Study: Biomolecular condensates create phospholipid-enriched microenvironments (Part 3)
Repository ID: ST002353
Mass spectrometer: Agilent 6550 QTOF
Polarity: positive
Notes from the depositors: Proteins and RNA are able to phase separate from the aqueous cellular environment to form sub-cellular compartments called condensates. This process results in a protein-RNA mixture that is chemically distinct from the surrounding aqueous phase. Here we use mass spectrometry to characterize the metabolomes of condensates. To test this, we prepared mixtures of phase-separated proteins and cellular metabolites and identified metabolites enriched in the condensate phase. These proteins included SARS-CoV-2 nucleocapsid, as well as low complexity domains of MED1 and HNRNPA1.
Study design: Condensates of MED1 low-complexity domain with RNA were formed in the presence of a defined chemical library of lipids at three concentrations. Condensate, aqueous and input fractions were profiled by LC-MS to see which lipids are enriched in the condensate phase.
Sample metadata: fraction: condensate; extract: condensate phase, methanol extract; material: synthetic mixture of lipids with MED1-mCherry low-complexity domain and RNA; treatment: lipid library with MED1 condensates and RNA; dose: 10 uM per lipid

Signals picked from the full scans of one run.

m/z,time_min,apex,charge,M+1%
494.317,10.04,1.8e4,-,-
214.180,10.04,1.6e4,-,-
312.190,10.04,1.4e4,-,-
274.274,10.06,3.0e4,-,-
404.244,10.06,1.8e4,-,-
237.221,10.06,1.4e4,-,-
242.284,10.07,6.3e4,-,-
518.322,10.07,5.2e4,-,-
1487.002,10.17,3.9e4,1,83
335.120,10.24,4.2e4,-,-
354.984,10.27,6.4e4,-,-
358.228,10.29,6.6e4,-,-
772.524,10.31,4.0e4,-,-
295.202,10.31,3.8e4,-,-
622.365,10.31,3.7e4,-,-
510.320,10.31,2.3e4,-,-
494.316,10.31,2.2e4,-,-
418.259,10.31,1.8e4,-,-
467.302,10.31,1.7e4,-,-
329.096,10.32,2.2e4,-,-
482.319,10.32,1.6e4,-,-
280.206,10.32,1.5e4,-,-
556.307,10.34,3.3e4,-,-
275.176,10.36,3.6e4,-,-
153.138,10.37,1.7e4,-,-
316.072,10.39,6.1e4,-,-
317.067,10.39,4.1e4,-,-
921.220,10.39,3.3e4,1,62
629.131,10.39,2.9e4,-,-
492.300,10.39,2.0e4,-,-
327.207,10.40,2.7e4,-,-
899.249,10.42,2.7e4,-,-
237.113,10.44,4.9e4,-,-
234.109,10.44,3.8e4,-,-
185.164,10.44,2.3e4,-,-
189.087,10.44,2.2e4,-,-
166.087,10.44,1.6e4,-,-
166.122,10.44,1.5e4,-,-
251.237,10.45,2.5e4,-,-
369.384,10.45,1.5e4,-,-
666.391,10.47,6.2e4,1,35
504.321,10.47,5.6e4,2,51
173.092,10.47,3.9e4,-,-
990.606,10.47,3.8e4,1,54
622.445,10.47,2.9e4,-,-
221.118,10.47,2.8e4,-,-
916.569,10.47,2.5e4,-,-
143.082,10.47,2.3e4,-,-
222.149,10.47,2.3e4,-,-
223.206,10.47,2.0e4,-,-
310.202,10.47,2.0e4,-,-
222.116,10.47,1.6e4,-,-
253.191,10.49,6.3e4,-,-
171.149,10.49,5.5e4,-,-
139.123,10.49,5.1e4,-,-
416.213,10.49,3.4e4,-,-
266.222,10.49,3.3e4,-,-
480.329,10.49,1.7e4,-,-
299.106,10.50,6.8e4,-,-
185.128,10.50,2.5e4,-,-
240.207,10.50,1.9e4,-,-
116.107,10.50,1.4e4,-,-
124.086,10.52,6.0e4,-,-
427.246,10.52,5.4e4,-,-
187.108,10.52,4.9e4,-,-
201.002,10.52,3.7e4,-,-
196.134,10.52,2.4e4,-,-
510.352,10.52,2.0e4,-,-
300.217,10.52,1.5e4,-,-
226.191,10.54,6.1e4,-,-
111.091,10.54,3.9e4,-,-
762.333,10.54,2.7e4,-,-
338.291,10.54,1.9e4,-,-
157.133,10.54,1.8e4,-,-
666.207,10.54,1.5e4,-,-
180.138,10.54,1.3e4,-,-
728.233,10.54,1.1e4,-,-
143.118,10.55,6.5e4,-,-
219.134,10.55,6.0e4,-,-
366.166,10.55,5.0e4,-,-
104.070,10.55,3.0e4,-,-
212.176,10.55,2.7e4,-,-
115.122,10.55,2.5e4,-,-
102.127,10.55,2.0e4,-,-
169.133,10.57,6.7e4,-,-
741.233,10.57,5.3e4,-,-
368.255,10.57,4.1e4,-,-
123.098,10.57,4.0e4,-,-
166.108,10.57,2.8e4,-,-
158.013,10.57,2.6e4,-,-
172.133,10.57,2.0e4,-,-
379.183,10.57,1.7e4,-,-
412.281,10.57,1.7e4,-,-
176.139,10.57,1.1e4,-,-
452.119,10.59,6.0e4,-,-
258.116,10.59,6.0e4,-,-
383.254,10.59,4.5e4,1,32
758.516,10.59,3.7e4,1,56
140.002,10.59,3.6e4,-,-
198.160,10.59,3.5e4,-,-
369.242,10.59,3.4e4,-,-
390.091,10.59,2.6e4,-,-
367.094,10.59,2.4e4,-,-
333.198,10.59,2.3e4,-,-
242.150,10.59,2.0e4,-,-
1012.223,10.60,2.2e4,-,-
681.189,10.62,5.5e4,-,-
645.117,10.62,4.3e4,-,-
937.207,10.64,4.5e4,-,-
1283.211,10.64,3.6e4,-,-
192.175,10.75,4.8e4,-,-
371.076,10.82,3.1e4,-,-
622.445,11.00,3.1e4,-,-
1078.658,11.00,2.6e4,-,-
510.319,11.00,1.5e4,-,-
798.470,11.02,1.9e4,-,-
511.328,11.02,1.5e4,-,-
585.375,11.03,2.7e4,-,-
202.180,11.03,1.3e4,-,-
139.123,11.03,1.2e4,-,-
434.782,11.05,1.9e4,-,-
1122.684,11.13,3.1e4,1,58
279.207,11.13,1.7e4,-,-
176.139,11.15,2.2e4,-,-
478.322,11.17,4.3e4,-,-
571.865,11.17,1.2e4,-,-
206.103,11.20,6.5e4,-,-
571.364,11.20,4.2e4,-,-
180.102,11.20,1.5e4,-,-
201.087,11.23,1.5e4,-,-
526.361,11.25,2.2e4,2,61
533.342,11.25,1.7e4,-,-
119.089,11.25,1.6e4,-,-
462.192,11.30,2.4e4,-,-
442.268,11.30,1.4e4,-,-
452.279,11.31,1.2e4,-,-
288.121,11.35,1.5e4,-,-
479.325,11.36,1.7e4,-,-
612.886,11.36,1.2e4,-,-
1167.713,11.36,1.2e4,-,-
485.359,11.38,6.5e4,1,28
191.103,11.38,3.6e4,-,-
157.097,11.38,1.6e4,-,-
158.154,11.41,5.3e4,-,-
1166.710,11.41,1.9e4,-,-
555.355,11.45,1.5e4,-,-
352.155,11.48,5.0e4,-,-
156.077,11.48,2.5e4,-,-
576.351,11.48,2.2e4,-,-
474.289,11.48,1.3e4,-,-
473.265,11.50,1.7e4,-,-
276.217,11.53,2.1e4,-,-
136.097,11.53,1.3e4,-,-
144.102,11.53,1.2e4,-,-
353.156,11.53,9.7e3,-,-
1210.736,11.60,1.3e4,-,-
263.236,11.60,1.0e4,-,-
634.899,11.61,1.3e4,-,-
176.092,11.63,1.1e4,-,-
332.147,11.64,5.3e4,-,-
159.113,11.64,1.5e4,-,-
371.253,11.64,1.3e4,-,-
134.081,11.66,3.6e4,-,-
577.367,11.68,1.4e4,-,-
143.082,11.70,3.2e4,-,-
258.170,11.70,1.1e4,-,-
485.359,11.71,2.1e4,-,-
518.318,11.74,9.1e3,-,-
184.073,11.76,2.8e4,-,-
428.216,11.78,6.0e4,1,21
278.193,11.79,1.9e4,-,-
434.179,11.79,1.3e4,-,-
430.279,11.81,1.3e4,-,-
173.092,11.83,3.7e4,-,-
656.913,11.83,1.2e4,2,70
454.150,11.89,2.3e4,-,-
412.281,11.89,2.0e4,-,-
599.382,11.96,1.3e4,-,-
444.954,11.98,1.7e4,-,-
233.114,12.01,3.1e4,-,-
333.143,12.03,2.0e4,-,-
445.289,12.03,1.3e4,-,-
275.089,12.04,1.6e4,-,-
678.926,12.04,1.2e4,-,-
88.075,12.06,1.1e4,-,-
247.140,12.06,8.9e3,-,-
368.255,12.08,6.7e4,-,-
102.055,12.08,2.3e4,-,-
159.077,12.08,1.8e4,-,-
379.183,12.08,1.2e4,-,-
695.431,12.08,9.3e3,-,-
382.207,12.08,8.9e3,-,-
176.139,12.08,8.7e3,-,-
367.094,12.09,3.3e4,-,-
247.167,12.09,2.2e4,-,-
343.111,12.11,1.7e4,-,-
60.044,12.11,1.6e4,-,-
461.359,12.11,1.5e4,-,-
420.332,12.11,1.0e4,-,-
336.236,12.12,1.1e4,-,-
478.206,12.16,1.2e4,-,-
241.216,12.16,9.0e3,-,-
186.088,12.19,1.9e4,-,-
621.394,12.19,1.1e4,-,-
717.445,12.19,1.1e4,-,-
459.629,12.22,2.0e4,3,77
146.117,12.24,2.7e4,-,-
371.253,12.24,1.4e4,-,-
282.229,12.24,1.3e4,-,-
498.177,12.26,1.9e4,-,-
183.149,12.27,1.1e4,-,-
352.232,12.31,4.7e4,-,-
335.233,12.31,4.3e4,-,-
291.266,12.31,1.1e4,-,-
379.183,12.32,1.0e4,-,-
739.458,12.39,1.3e4,2,74
522.231,12.39,1.2e4,-,-
283.210,12.41,6.2e4,1,19
353.235,12.41,1.1e4,-,-
184.133,12.42,5.7e4,-,-
474.304,12.42,2.2e4,3,71
213.159,12.42,1.4e4,-,-
420.332,12.42,1.0e4,-,-
643.407,12.42,9.8e3,-,-
279.206,12.46,1.7e4,-,-
319.115,12.49,4.3e4,-,-
377.169,12.49,2.5e4,-,-
922.010,12.49,1.1e4,-,-
209.190,12.51,1.0e4,-,-
421.195,12.54,3.0e4,-,-
423.109,12.54,1.8e4,-,-
385.121,12.54,1.5e4,-,-
467.135,12.57,5.4e4,1,21
429.149,12.57,1.6e4,-,-
507.126,12.57,9.8e3,-,-
761.470,12.59,1.4e4,-,-
488.980,12.62,2.1e4,3,73
209.154,12.62,9.6e3,-,-
279.160,12.64,1.5e4,-,-
241.216,12.65,8.6e3,-,-
665.420,12.69,8.5e3,-,-
511.161,12.70,3.6e4,-,-
473.176,12.70,1.2e4,-,-
783.483,12.74,1.5e4,2,77
336.236,12.74,9.1e3,-,-
746.465,12.80,6.3e4,2,70
555.187,12.80,1.4e4,-,-
503.655,12.82,1.7e4,3,74
512.246,12.82,1.7e4,-,-
170.118,12.82,1.7e4,-,-
269.199,12.82,1.2e4,-,-
138.091,12.89,1.3e4,-,-
278.192,12.90,1.8e4,-,-
556.273,12.94,3.7e4,-,-
805.496,12.94,1.6e4,2,68
768.478,13.02,3.7e4,2,81
203.105,13.04,2.4e4,-,-
583.273,13.05,4.1e4,-,-
134.117,13.05,1.5e4,-,-
518.331,13.05,1.3e4,3,84
241.216,13.05,9.7e3,-,-
600.299,13.07,3.9e4,-,-
336.236,13.07,9.3e3,-,-
314.137,13.09,4.7e4,-,-
827.510,13.09,1.4e4,2,82
420.332,13.12,1.0e4,-,-
263.236,13.15,1.3e4,-,-
596.305,13.17,4.4e4,1,27
644.326,13.18,2.5e4,-,-
627.299,13.20,1.5e4,-,-
257.184,13.20,1.0e4,-,-
533.006,13.20,9.9e3,-,-
790.491,13.22,2.4e4,2,77
269.139,13.22,1.0e4,-,-
190.091,13.25,1.0e4,-,-
252.241,13.27,1.2e4,-,-
849.523,13.28,1.3e4,2,101
194.117,13.30,5.5e4,-,-
688.351,13.30,1.0e4,-,-
236.096,13.33,1.2e4,-,-
812.504,13.37,1.4e4,-,-
640.330,13.40,2.4e4,-,-
291.266,13.40,1.1e4,-,-
813.006,13.43,1.1e4,-,-
414.120,13.73,1.6e4,-,-
236.096,13.75,1.3e4,-,-
185.092,13.80,2.2e4,-,-
323.135,13.89,3.0e4,-,-
309.206,14.28,1.6e4,-,-
371.075,14.44,3.6e4,-,-
235.170,14.52,1.5e4,-,-
309.206,14.67,1.8e4,-,-
147.113,14.74,2.1e4,-,-
362.084,14.80,3.7e4,-,-
385.091,15.09,6.3e4,-,-
261.108,15.10,2.1e4,-,-
306.130,15.73,2.8e4,-,-
317.084,15.78,1.9e4,-,-
131.081,15.81,2.8e4,-,-
119.082,15.81,2.8e4,-,-
118.122,15.85,5.6e4,-,-
174.076,15.86,7.0e4,-,-
238.116,15.91,3.0e4,-,-
120.102,16.09,1.9e4,-,-
269.139,16.29,1.2e4,-,-
629.153,16.46,3.5e4,-,-
327.209,16.48,9.6e3,-,-
473.265,16.51,6.6e3,-,-
265.180,16.61,6.1e3,-,-
291.265,16.62,9.1e3,-,-
265.253,16.62,6.8e3,-,-
366.170,16.71,2.5e4,-,-
185.164,16.71,1.8e4,-,-
328.112,16.72,1.7e4,-,-
407.073,16.77,1.0e4,-,-
651.134,16.79,2.5e4,1,26
332.103,16.81,1.2e4,-,-
269.247,16.86,6.2e3,-,-
379.183,16.91,1.1e4,-,-
412.281,16.95,1.3e4,-,-
368.096,16.95,7.2e3,-,-
60.044,17.02,5.5e3,-,-
665.150,17.02,5.1e3,-,-
413.278,17.02,5.1e3,-,-
371.252,17.05,2.1e4,1,23
259.196,17.05,3.7e3,-,-
473.265,17.07,8.7e3,-,-
247.224,17.07,4.0e3,-,-
289.247,17.07,4.0e3,-,-
395.255,17.09,4.8e3,-,-
143.081,17.09,4.4e3,-,-
287.230,17.10,3.5e3,-,-
102.055,17.10,3.4e3,-,-
119.086,17.12,9.1e3,-,-
313.198,17.12,5.6e3,-,-
219.102,17.12,3.7e3,-,-
327.290,17.12,3.7e3,-,-
210.122,17.12,3.5e3,-,-
363.321,17.12,3.0e3,-,-
643.168,17.12,2.6e3,-,-
299.223,17.14,5.2e3,-,-
129.066,17.14,4.6e3,-,-
299.256,17.14,3.9e3,-,-
643.346,17.14,3.6e3,-,-
354.237,17.14,2.7e3,-,-
427.282,17.15,9.6e3,-,-
413.274,17.15,5.2e3,-,-
313.273,17.15,4.1e3,-,-
673.116,17.17,2.0e4,-,-
427.353,17.17,2.8e3,-,-
368.255,17.19,3.8e4,-,-
253.179,17.19,3.1e3,-,-
265.214,17.19,2.9e3,-,-
345.235,17.19,2.9e3,-,-
354.283,17.19,2.7e3,-,-
376.211,17.20,5.4e3,-,-
223.128,17.20,3.9e3,-,-
263.125,17.20,3.0e3,-,-
331.221,17.20,2.8e3,-,-
675.467,17.20,2.6e3,-,-
385.303,17.22,3.9e3,-,-
341.240,17.22,3.4e3,-,-
359.245,17.22,2.9e3,-,-
203.143,17.22,2.6e3,-,-
317.058,17.24,6.0e3,-,-
747.479,17.24,5.5e3,-,-
238.142,17.24,3.5e3,-,-
355.225,17.24,3.3e3,-,-
226.188,17.25,3.2e3,-,-
474.268,17.25,3.1e3,-,-
227.127,17.25,3.1e3,-,-
308.301,17.25,2.9e3,-,-
269.174,17.27,5.5e3,-,-
487.303,17.27,2.7e3,-,-
299.226,17.29,5.9e3,-,-
273.180,17.29,3.6e3,-,-
275.257,17.29,3.1e3,-,-
345.201,17.29,2.8e3,-,-
359.184,17.30,4.6e3,-,-
263.164,17.30,3.2e3,-,-
271.196,17.30,3.1e3,-,-
232.155,17.30,2.8e3,-,-
199.170,17.32,4.9e3,-,-
204.121,17.34,3.4e3,-,-
428.285,17.34,3.3e3,-,-
235.203,17.34,3.0e3,-,-
341.275,17.35,4.6e3,-,-
355.293,17.35,4.6e3,-,-
357.128,17.37,4.2e3,-,-
273.218,17.37,3.8e3,-,-
324.003,17.37,3.1e3,-,-
245.187,17.37,2.6e3,-,-
660.082,17.39,4.4e3,-,-
299.255,17.39,3.9e3,-,-
208.168,17.39,3.0e3,-,-
247.226,17.40,4.0e3,-,-
263.161,17.40,3.5e3,-,-
256.191,17.40,3.0e3,-,-
280.207,17.40,2.8e3,-,-
217.108,17.42,3.9e3,-,-
